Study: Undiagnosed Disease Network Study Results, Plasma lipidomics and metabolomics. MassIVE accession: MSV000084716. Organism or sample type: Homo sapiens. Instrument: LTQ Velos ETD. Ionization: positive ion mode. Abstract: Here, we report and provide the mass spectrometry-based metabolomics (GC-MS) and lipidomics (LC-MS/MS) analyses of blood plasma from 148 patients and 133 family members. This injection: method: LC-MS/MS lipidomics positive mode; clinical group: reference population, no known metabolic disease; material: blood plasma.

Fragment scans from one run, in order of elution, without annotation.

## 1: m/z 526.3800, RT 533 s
{"msms": {"104.1067": 10, "105.1099": 4, "184.0729": 100, "185.0766": 34, "186.0773": 29, "199.1325": 4, "283.2627": 5, "508.3655": 7, "526.3792": 18}}

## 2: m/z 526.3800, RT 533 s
{"msms": {"184.0794": 51, "185.0760": 23, "186.0711": 15, "506.4291": 3, "507.6511": 8, "508.4457": 100, "509.4299": 28}}

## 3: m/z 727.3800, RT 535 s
{"msms": {"367.2355": 39, "383.3419": 43, "411.4597": 37, "483.3500": 46, "597.4769": 100, "639.5033": 63, "653.4891": 43, "667.4549": 59, "669.5127": 83, "709.5133": 88}}

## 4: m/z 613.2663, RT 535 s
{"msms": {"181.0257": 9, "189.0307": 6, "227.0465": 6, "245.0933": 9, "283.1090": 13, "313.1193": 100, "369.1817": 27, "501.1428": 7, "557.2056": 66, "613.2680": 24}}

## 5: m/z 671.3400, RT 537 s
{"msms": {"181.0255": 18, "313.1189": 17, "314.1225": 17, "369.1814": 39, "370.1850": 66, "371.1877": 43, "558.2079": 31, "559.2108": 40, "614.2702": 44, "615.2739": 100}}

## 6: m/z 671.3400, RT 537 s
{"msms": {"283.2940": 6, "370.2250": 6, "575.4112": 6, "593.3983": 12, "613.4171": 13, "614.4042": 100, "615.3295": 89, "639.3635": 7, "653.5567": 16, "654.5671": 14}}

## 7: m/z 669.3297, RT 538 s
{"msms": {"181.0257": 18, "245.0932": 8, "283.1089": 12, "313.1192": 32, "369.1816": 100, "383.1978": 4, "501.1427": 4, "557.2054": 56, "613.2679": 94, "669.3299": 42}}

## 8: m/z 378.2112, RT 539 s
{"msms": {"99.1073": 62, "101.1109": 49, "111.1449": 31, "113.0634": 50, "123.0980": 30, "157.1559": 52, "248.2108": 32, "342.9862": 44, "360.2936": 100, "361.2145": 76}}

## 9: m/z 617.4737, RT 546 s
{"msms": {"337.2082": 37, "339.2397": 100, "557.2831": 3, "599.4231": 10, "600.4449": 4}}

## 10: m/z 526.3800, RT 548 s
{"msms": {"104.1066": 39, "105.1098": 12, "184.0729": 100, "185.0765": 34, "186.0773": 22, "507.3630": 4, "508.3655": 11, "526.3755": 22}}

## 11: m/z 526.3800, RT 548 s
{"msms": {"184.1088": 25, "185.1086": 7, "507.4709": 100, "508.4049": 49}}

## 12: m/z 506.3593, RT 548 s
{"msms": {"447.5833": 100}}

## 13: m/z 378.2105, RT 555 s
{"msms": {"97.0606": 39, "99.0958": 59, "111.1093": 31, "113.0539": 35, "115.0984": 39, "123.0758": 31, "157.1284": 49, "343.3136": 25, "360.2898": 100, "361.1952": 77}}

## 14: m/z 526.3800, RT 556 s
{"msms": {"104.1065": 44, "105.1098": 15, "184.0728": 100, "185.0766": 38, "186.0773": 28, "508.3655": 13, "526.3752": 32}}

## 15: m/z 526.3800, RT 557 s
{"msms": {"184.0853": 21, "185.0884": 7, "186.0837": 4, "506.4269": 4, "507.4326": 30, "508.4314": 100}}

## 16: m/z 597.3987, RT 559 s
{"msms": {"219.1889": 100, "524.2585": 5, "579.6820": 9, "580.4055": 18}}

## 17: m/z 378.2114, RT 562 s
{"msms": {"99.0410": 41, "101.1035": 22, "111.0918": 26, "113.0446": 31, "115.0989": 33, "141.1353": 23, "157.0878": 27, "248.2486": 26, "360.1719": 100, "361.1881": 66}}

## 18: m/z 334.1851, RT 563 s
{"msms": {"97.0294": 28, "113.1026": 23, "115.0609": 19, "149.1499": 21, "157.0331": 20, "167.0901": 19, "169.1854": 28, "171.1189": 24, "316.1791": 76, "317.0957": 100}}

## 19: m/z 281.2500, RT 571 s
{"msms": {"125.1583": 5, "155.1615": 11, "165.1717": 5, "179.1962": 7, "193.1679": 8, "197.2440": 7, "221.1926": 9, "235.2041": 11, "245.2678": 32, "263.2504": 100}}

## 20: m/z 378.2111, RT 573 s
{"msms": {"97.0841": 29, "99.0213": 55, "111.1340": 23, "113.0641": 33, "115.0500": 44, "141.1339": 27, "157.0417": 36, "248.1075": 31, "360.2328": 100, "361.1608": 72}}

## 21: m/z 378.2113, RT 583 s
{"msms": {"99.1062": 45, "111.0755": 28, "113.1307": 31, "115.0915": 47, "123.0825": 33, "141.1578": 31, "157.1075": 52, "248.1017": 55, "360.2661": 100, "361.2926": 72}}

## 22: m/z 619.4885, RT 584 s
{"msms": {"337.2698": 4, "339.2691": 100, "339.8901": 4, "601.5603": 4}}

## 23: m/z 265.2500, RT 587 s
{"msms": {"95.1049": 6, "109.1216": 5, "111.1217": 6, "135.1443": 6, "137.0974": 5, "149.1024": 7, "151.1514": 7, "163.1520": 5, "177.1572": 5, "247.2424": 100}}

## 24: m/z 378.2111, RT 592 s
{"msms": {"95.1189": 21, "97.0326": 49, "111.1082": 33, "113.1247": 51, "115.1111": 46, "123.0704": 25, "157.0320": 41, "248.1731": 51, "360.3216": 100, "361.2241": 79}}

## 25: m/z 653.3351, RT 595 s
{"msms": {"181.0257": 22, "353.1877": 4, "369.1818": 100, "371.1718": 4, "373.1877": 18, "447.1688": 33, "541.1574": 8, "597.2162": 16, "621.3093": 7, "653.3395": 17}}

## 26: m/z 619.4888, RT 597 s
{"msms": {"337.2603": 5, "339.2505": 100, "339.8971": 3, "601.5223": 4}}

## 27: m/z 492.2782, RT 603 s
{"msms": {"113.0539": 16, "123.1558": 18, "157.1176": 15, "362.2779": 36, "432.2248": 44, "456.3882": 14, "457.1946": 30, "473.3823": 52, "474.3548": 100, "475.2081": 71}}

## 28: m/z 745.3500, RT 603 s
{"msms": {"141.0982": 6, "184.0735": 14, "192.1375": 6, "365.4159": 6, "387.1490": 8, "404.9467": 6, "529.8735": 5, "631.2333": 54, "687.2962": 100, "717.9572": 6}}

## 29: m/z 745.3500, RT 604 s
{"msms": {"615.3441": 5, "685.5021": 4, "687.3266": 100, "726.8685": 3, "727.6008": 17, "728.6307": 7}}

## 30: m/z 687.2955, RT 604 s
{"msms": {"198.9920": 28, "239.0468": 4, "331.0859": 33, "387.1482": 80, "519.1093": 19, "575.1717": 91, "631.2347": 100, "687.2966": 20}}
